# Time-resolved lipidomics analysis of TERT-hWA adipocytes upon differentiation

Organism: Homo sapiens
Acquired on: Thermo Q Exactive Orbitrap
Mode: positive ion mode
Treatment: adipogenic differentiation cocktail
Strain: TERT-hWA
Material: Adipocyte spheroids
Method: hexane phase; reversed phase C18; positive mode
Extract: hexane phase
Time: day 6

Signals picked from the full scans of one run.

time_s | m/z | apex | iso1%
745 | 442.3018 | 5.8e4 | -
745 | 563.8221 | 4.4e4 | -
745 | 343.1733 | 3.7e4 | -
748 | 317.1152 | 1.4e5 | -
748 | 574.5410 | 6.4e4 | -
748 | 551.3896 | 5.7e4 | -
748 | 327.3818 | 3.9e4 | -
748 | 320.2435 | 3.3e4 | -
751 | 372.0663 | 2.6e5 | -
751 | 283.1523 | 5.2e4 | -
751 | 724.6097 | 4.4e4 | -
751 | 281.1363 | 4.1e4 | -
751 | 297.1685 | 3.3e4 | -
753 | 694.5626 | 2.2e5 | 48
753 | 553.4604 | 1.8e5 | 42
753 | 545.4573 | 1.4e5 | -
753 | 687.4629 | 9.1e4 | -
753 | 295.1518 | 5.5e4 | -
753 | 409.2723 | 5.4e4 | -
753 | 455.3141 | 4.6e4 | -
753 | 352.1030 | 4.5e4 | -
753 | 729.5649 | 4.4e4 | -
753 | 513.3714 | 4.3e4 | -
753 | 295.1155 | 4.2e4 | -
753 | 335.1749 | 4.1e4 | -
753 | 703.5476 | 4.1e4 | -
753 | 845.8010 | 3.5e4 | -
756 | 385.1539 | 5.0e4 | -
756 | 322.2226 | 4.5e4 | -
756 | 954.7563 | 4.0e4 | -
756 | 309.1313 | 3.8e4 | -
759 | 652.5521 | 2.1e5 | 47
759 | 657.5082 | 1.9e5 | -
759 | 658.5109 | 1.5e5 | 34
759 | 367.1732 | 4.0e4 | -
759 | 312.2527 | 3.7e4 | -
759 | 271.1898 | 3.7e4 | -
759 | 489.8765 | 3.6e4 | -
761 | 673.4860 | 6.5e4 | -
761 | 680.5828 | 6.0e4 | -
761 | 551.5520 | 5.9e4 | -
764 | 785.5696 | 1.1e5 | 44
764 | 820.5870 | 5.4e4 | -
764 | 337.2350 | 4.8e4 | -
767 | 792.6711 | 9.7e4 | 44
767 | 626.5357 | 8.2e4 | -
767 | 654.5451 | 8.1e4 | -
767 | 631.4920 | 6.7e4 | -
767 | 402.3582 | 5.2e4 | -
767 | 350.2177 | 5.0e4 | -
767 | 269.0745 | 4.9e4 | -
767 | 359.2541 | 4.9e4 | -
767 | 377.3266 | 4.2e4 | -
767 | 366.2642 | 4.1e4 | -
767 | 286.2743 | 3.7e4 | -
767 | 297.1312 | 3.7e4 | -
769 | 529.4624 | 2.3e5 | -
769 | 678.5279 | 1.9e5 | 42
769 | 299.2580 | 1.7e5 | -
769 | 766.6553 | 1.5e5 | 50
769 | 325.2207 | 1.5e5 | -
769 | 406.2806 | 1.4e5 | -
769 | 346.3331 | 1.4e5 | -
769 | 1000.8175 | 1.4e5 | 69
769 | 597.4865 | 1.4e5 | -
769 | 588.5582 | 1.0e5 | -
769 | 625.5079 | 9.2e4 | -
769 | 629.5142 | 6.5e4 | -
769 | 620.5617 | 6.2e4 | -
769 | 448.2914 | 5.9e4 | -
769 | 746.5153 | 5.8e4 | -
769 | 341.1575 | 5.7e4 | -
769 | 339.1417 | 4.7e4 | -
769 | 400.2333 | 4.2e4 | -
769 | 309.1676 | 4.0e4 | -
769 | 591.4008 | 3.5e4 | -
772 | 374.0633 | 2.6e5 | -
772 | 588.5325 | 1.3e5 | -
772 | 566.5518 | 1.1e5 | -
772 | 733.5379 | 9.1e4 | -
772 | 285.1311 | 5.9e4 | -
772 | 320.2071 | 5.1e4 | -
772 | 327.1783 | 5.0e4 | -
772 | 381.1889 | 4.5e4 | -
772 | 328.3213 | 3.9e4 | -
772 | 253.2162 | 3.8e4 | -
772 | 283.1156 | 3.8e4 | -
772 | 316.1756 | 3.7e4 | -
775 | 372.1363 | 1.7e5 | -
775 | 759.5568 | 1.4e5 | 53
775 | 829.6540 | 4.7e4 | -
775 | 381.3408 | 4.0e4 | -
775 | 325.1996 | 3.9e4 | -
775 | 360.3112 | 3.6e4 | -
777 | 579.4183 | 2.0e5 | -
777 | 803.6376 | 6.4e4 | -
780 | 533.4581 | 2.2e5 | -
780 | 488.5037 | 8.8e4 | -
783 | 775.5299 | 2.1e5 | 55
783 | 790.6568 | 6.8e4 | -
783 | 417.3776 | 6.1e4 | -
783 | 318.2279 | 5.3e4 | -
783 | 311.1846 | 5.3e4 | -
783 | 260.1496 | 5.0e4 | -
783 | 303.2896 | 4.3e4 | -
785 | 1078.9755 | 2.0e5 | 88
785 | 618.5443 | 1.9e5 | -
785 | 896.7983 | 1.3e5 | -
785 | 820.7795 | 7.2e4 | -
785 | 702.5365 | 7.0e4 | -
785 | 272.2223 | 6.3e4 | -
785 | 327.3816 | 6.3e4 | -
785 | 723.5144 | 6.1e4 | -
785 | 284.9936 | 5.4e4 | -
785 | 271.1531 | 5.2e4 | -
785 | 421.8887 | 4.9e4 | -
785 | 274.1712 | 4.6e4 | -
788 | 647.4110 | 2.7e5 | -
788 | 393.2889 | 1.5e5 | -
788 | 1083.9305 | 1.4e5 | 74
788 | 750.5582 | 1.4e5 | -
788 | 264.9286 | 9.4e4 | -
788 | 332.9159 | 7.6e4 | -
788 | 331.2233 | 7.4e4 | -
788 | 514.8764 | 7.1e4 | -
788 | 399.3080 | 7.1e4 | -
788 | 479.3949 | 6.3e4 | -
788 | 258.1704 | 6.1e4 | -
788 | 384.3475 | 5.9e4 | -
788 | 295.2269 | 5.7e4 | -
788 | 427.8471 | 5.5e4 | -
788 | 352.2334 | 4.8e4 | -
788 | 344.1860 | 3.5e4 | -
791 | 604.5652 | 2.0e5 | -
791 | 776.5608 | 1.9e5 | -
791 | 548.6384 | 1.8e5 | -
791 | 781.5172 | 1.6e5 | -
791 | 548.5860 | 1.6e5 | -
791 | 623.5030 | 1.6e5 | -
791 | 548.4108 | 9.6e4 | -
791 | 301.9006 | 7.8e4 | -
791 | 763.5532 | 7.7e4 | -
791 | 326.2690 | 7.1e4 | -
791 | 462.1470 | 6.1e4 | -
791 | 604.7902 | 5.8e4 | -
791 | 300.1809 | 5.3e4 | -
791 | 276.1194 | 4.9e4 | -
793 | 1099.9028 | 1.1e5 | 84
793 | 276.2173 | 5.0e4 | -
793 | 495.8343 | 5.0e4 | -
796 | 943.7364 | 1.5e5 | 74
796 | 752.7914 | 8.2e4 | -
796 | 954.7558 | 6.0e4 | -
799 | 727.4691 | 7.5e4 | -
799 | 366.2640 | 5.3e4 | -
799 | 268.1546 | 5.2e4 | -
799 | 283.2256 | 4.7e4 | -
799 | 389.3462 | 4.4e4 | -
799 | 541.4505 | 4.4e4 | -
799 | 258.2068 | 4.1e4 | -
801 | 599.4647 | 2.4e5 | -
801 | 600.4682 | 2.1e5 | 25
801 | 594.5099 | 1.9e5 | 42
801 | 1032.7733 | 4.8e4 | -
804 | 717.4500 | 1.3e5 | 66
804 | 739.4327 | 1.3e5 | 60
804 | 755.4081 | 9.1e4 | -
804 | 808.6677 | 6.4e4 | -
804 | 886.7708 | 5.7e4 | -
804 | 400.9034 | 5.3e4 | -
807 | 759.4759 | 1.0e5 | -
807 | 666.6052 | 7.6e4 | -
807 | 456.2305 | 5.4e4 | -
807 | 399.2503 | 3.8e4 | -
810 | 659.5011 | 2.0e5 | 49
810 | 738.5466 | 1.8e5 | 54
810 | 743.5016 | 1.6e5 | 61
810 | 652.6726 | 1.4e5 | 42
810 | 766.5792 | 1.1e5 | -
810 | 596.6093 | 9.1e4 | -
810 | 260.1941 | 4.0e4 | -
812 | 624.6421 | 6.1e4 | -
812 | 339.2888 | 5.7e4 | -
812 | 639.6593 | 5.1e4 | -
812 | 352.2481 | 4.8e4 | -
815 | 818.1894 | 2.2e5 | 77
815 | 667.5278 | 1.6e5 | -
815 | 633.4862 | 1.6e5 | -
815 | 662.5729 | 1.2e5 | -
815 | 767.6194 | 5.8e4 | -
815 | 272.2224 | 4.6e4 | -
818 | 381.3412 | 4.4e4 | -
818 | 476.9057 | 3.9e4 | -
820 | 783.5338 | 7.2e4 | -
820 | 778.5780 | 6.3e4 | -
820 | 468.8155 | 5.7e4 | -
820 | 536.8037 | 5.6e4 | -
820 | 563.8223 | 4.0e4 | -
823 | 583.4498 | 9.9e4 | -
826 | 586.5415 | 9.4e4 | -
826 | 783.6114 | 4.9e4 | -
826 | 778.6561 | 4.6e4 | -
826 | 335.1749 | 4.6e4 | -
826 | 309.1678 | 4.2e4 | -
826 | 286.2745 | 3.8e4 | -
828 | 680.5834 | 1.2e5 | -
828 | 685.5391 | 1.1e5 | -
831 | 726.2874 | 1.8e5 | 69
831 | 281.1365 | 4.4e4 | -
834 | 575.3168 | 1.1e5 | -
834 | 830.8083 | 4.8e4 | -
834 | 286.2017 | 4.5e4 | -
834 | 317.1361 | 4.2e4 | -
834 | 283.1157 | 4.2e4 | -
834 | 427.2464 | 4.2e4 | -
834 | 328.3214 | 4.1e4 | -
836 | 481.2850 | 9.4e4 | -
839 | 668.5966 | 1.2e5 | -
839 | 646.6151 | 8.7e4 | -
839 | 455.3142 | 4.5e4 | -
839 | 276.1809 | 4.2e4 | -
842 | 394.3014 | 7.5e4 | -
842 | 399.2508 | 4.6e4 | -
844 | 813.6018 | 1.2e5 | 58
844 | 820.7036 | 8.2e4 | -
844 | 681.5871 | 5.2e4 | -
844 | 635.8802 | 5.1e4 | -
844 | 343.1734 | 4.0e4 | -
844 | 274.1714 | 3.9e4 | -
844 | 954.7569 | 3.9e4 | -
847 | 538.3817 | 2.7e5 | 51
847 | 804.5937 | 1.2e5 | 53
847 | 787.5858 | 1.1e5 | 52
847 | 776.5629 | 6.7e4 | -
847 | 290.1601 | 5.0e4 | -
847 | 332.0060 | 3.7e4 | -
850 | 675.4970 | 1.6e5 | 44
850 | 682.5996 | 1.3e5 | -
850 | 857.6862 | 6.6e4 | -
850 | 295.1157 | 4.5e4 | -
852 | 334.2227 | 6.2e4 | -
852 | 385.1542 | 5.4e4 | -
852 | 808.7032 | 3.9e4 | -
855 | 745.5969 | 1.3e5 | 48
855 | 359.2544 | 5.1e4 | -
855 | 309.1313 | 4.5e4 | -
858 | 505.3642 | 5.1e4 | -
858 | 408.9179 | 4.6e4 | -
860 | 740.6415 | 1.3e5 | 55
860 | 783.5329 | 9.9e4 | -
860 | 306.1915 | 4.6e4 | -
863 | 860.7331 | 8.9e4 | -
863 | 538.2273 | 6.2e4 | -
863 | 389.3463 | 5.2e4 | -
863 | 513.3724 | 5.1e4 | -
863 | 626.2131 | 5.1e4 | -
863 | 276.1195 | 4.8e4 | -
863 | 698.7913 | 4.6e4 | -
863 | 322.2228 | 4.4e4 | -
863 | 379.2524 | 4.4e4 | -
866 | 772.5568 | 1.8e5 | -
866 | 777.5107 | 1.1e5 | -
866 | 393.2888 | 9.4e4 | -
866 | 479.3948 | 7.5e4 | -
866 | 399.1785 | 7.3e4 | -
866 | 366.2643 | 6.8e4 | -
866 | 751.5645 | 6.4e4 | -
866 | 562.8179 | 6.3e4 | -
866 | 380.2800 | 6.2e4 | -
866 | 272.2587 | 5.5e4 | -
866 | 326.2688 | 5.5e4 | -
866 | 777.8134 | 5.4e4 | -
866 | 470.2461 | 5.2e4 | -
866 | 468.8906 | 5.1e4 | -
866 | 682.4889 | 4.9e4 | -
866 | 560.4224 | 4.8e4 | -
866 | 330.1701 | 4.8e4 | -
869 | 317.1153 | 2.3e5 | 22
869 | 470.8127 | 5.7e4 | -
869 | 400.2336 | 5.4e4 | -
869 | 1032.7733 | 5.1e4 | -
869 | 551.5157 | 4.9e4 | -
869 | 327.3819 | 4.6e4 | -
869 | 352.2336 | 4.1e4 | -
871 | 544.4736 | 2.3e5 | 38
871 | 565.4039 | 1.0e5 | -
871 | 572.5037 | 9.1e4 | -
871 | 630.8055 | 5.3e4 | -
874 | 431.2385 | 6.4e4 | -
874 | 257.0999 | 4.8e4 | -
877 | 529.4629 | 1.1e5 | -
877 | 597.4652 | 1.1e5 | -
877 | 409.2723 | 6.2e4 | -
877 | 420.2601 | 4.3e4 | -
879 | 896.6206 | 1.7e5 | 64
879 | 889.5178 | 1.3e5 | -
879 | 784.6455 | 9.5e4 | -
879 | 368.4255 | 4.8e4 | -
882 | 851.5613 | 1.6e5 | -
885 | 702.5373 | 4.4e4 | -
887 | 792.5929 | 1.2e5 | 58
890 | 836.7340 | 2.7e5 | 46
890 | 857.6631 | 8.7e4 | -
890 | 258.2068 | 4.0e4 | -
893 | 480.1585 | 4.8e4 | -
893 | 260.1941 | 4.3e4 | -
893 | 606.7876 | 3.9e4 | -
895 | 799.6431 | 6.4e4 | 80
895 | 815.6746 | 6.1e4 | -
895 | 810.7176 | 3.8e4 | -
898 | 708.6149 | 1.9e5 | 47
898 | 713.5702 | 1.6e5 | 51
898 | 800.3060 | 9.0e4 | -
898 | 794.6882 | 5.1e4 | -
898 | 845.8005 | 5.1e4 | -
898 | 553.1987 | 5.0e4 | -
898 | 429.3195 | 4.6e4 | -
901 | 839.6746 | 1.6e5 | 48
901 | 640.5887 | 1.4e5 | -
901 | 834.7193 | 1.1e5 | 62
901 | 729.5442 | 4.8e4 | -
901 | 572.4366 | 4.7e4 | -
901 | 427.2462 | 4.7e4 | -
901 | 284.1862 | 4.3e4 | -
901 | 343.1732 | 4.3e4 | -
901 | 304.2123 | 3.9e4 | -
903 | 645.5439 | 2.3e5 | 48
903 | 865.6904 | 9.4e4 | 53
903 | 694.7196 | 8.6e4 | -
903 | 631.5552 | 6.0e4 | -
903 | 462.1473 | 5.6e4 | -
903 | 283.1904 | 4.5e4 | -
906 | 717.4523 | 6.3e4 | -
906 | 476.9057 | 4.6e4 | -
906 | 352.9835 | 3.8e4 | -
909 | 332.9995 | 4.7e4 | -
909 | 381.3413 | 3.8e4 | -
911 | 619.5283 | 1.7e5 | -
911 | 332.2798 | 9.7e4 | -
911 | 755.5602 | 9.2e4 | -
911 | 488.9562 | 4.4e4 | -
911 | 373.1397 | 3.7e4 | -
911 | 274.1714 | 3.7e4 | -
914 | 703.5277 | 8.3e4 | -
914 | 271.0331 | 6.5e4 | -
914 | 863.7534 | 5.9e4 | -
914 | 330.1703 | 4.6e4 | -
917 | 687.5547 | 2.6e5 | 45
917 | 648.6303 | 2.5e5 | 43
917 | 849.5467 | 1.6e5 | 60
917 | 367.2272 | 1.3e5 | -
917 | 562.5209 | 1.3e5 | -
919 | 772.6463 | 8.0e4 | -
922 | 572.5051 | 2.3e5 | 42
922 | 593.4345 | 1.3e5 | -
922 | 429.2615 | 8.5e4 | -
922 | 469.3298 | 8.3e4 | -
922 | 529.4626 | 6.3e4 | -
922 | 837.7367 | 5.8e4 | -
925 | 415.2730 | 1.2e5 | -
925 | 600.5367 | 8.9e4 | -
925 | 272.2588 | 5.1e4 | -
925 | 455.3143 | 4.3e4 | -
925 | 421.8891 | 4.3e4 | -
927 | 760.6465 | 7.3e4 | -
927 | 304.2124 | 4.4e4 | -
927 | 420.2602 | 4.2e4 | -
930 | 799.6432 | 5.5e4 | -
930 | 332.0059 | 4.1e4 | -
930 | 343.1734 | 4.0e4 | -
930 | 327.3819 | 3.9e4 | -
933 | 783.5336 | 2.1e5 | 50
933 | 799.5077 | 1.3e5 | -
933 | 888.7664 | 9.4e4 | -
933 | 806.6099 | 6.0e4 | -
933 | 794.6881 | 5.0e4 | -
933 | 606.7878 | 3.8e4 | -
935 | 722.6309 | 1.4e5 | -
935 | 727.5862 | 1.3e5 | 55
935 | 894.7251 | 5.4e4 | -
935 | 538.1649 | 4.7e4 | -
935 | 397.1841 | 4.3e4 | -
935 | 352.9840 | 4.0e4 | -
938 | 702.4142 | 4.5e4 | -
941 | 350.2180 | 4.0e4 | -
941 | 536.8789 | 3.9e4 | -
943 | 644.5964 | 2.8e5 | 45
943 | 622.6146 | 2.2e5 | 45
943 | 628.3758 | 6.3e4 | -
943 | 649.6339 | 5.6e4 | -
943 | 338.2691 | 4.3e4 | -
946 | 862.7506 | 1.6e5 | 56
946 | 696.6155 | 8.1e4 | -
946 | 701.5708 | 6.6e4 | -
946 | 820.7784 | 4.8e4 | -
946 | 488.9565 | 4.2e4 | -
946 | 883.6780 | 3.8e4 | -
949 | 489.3949 | 1.7e5 | -
949 | 490.4015 | 1.2e5 | -
949 | 506.4216 | 8.1e4 | -
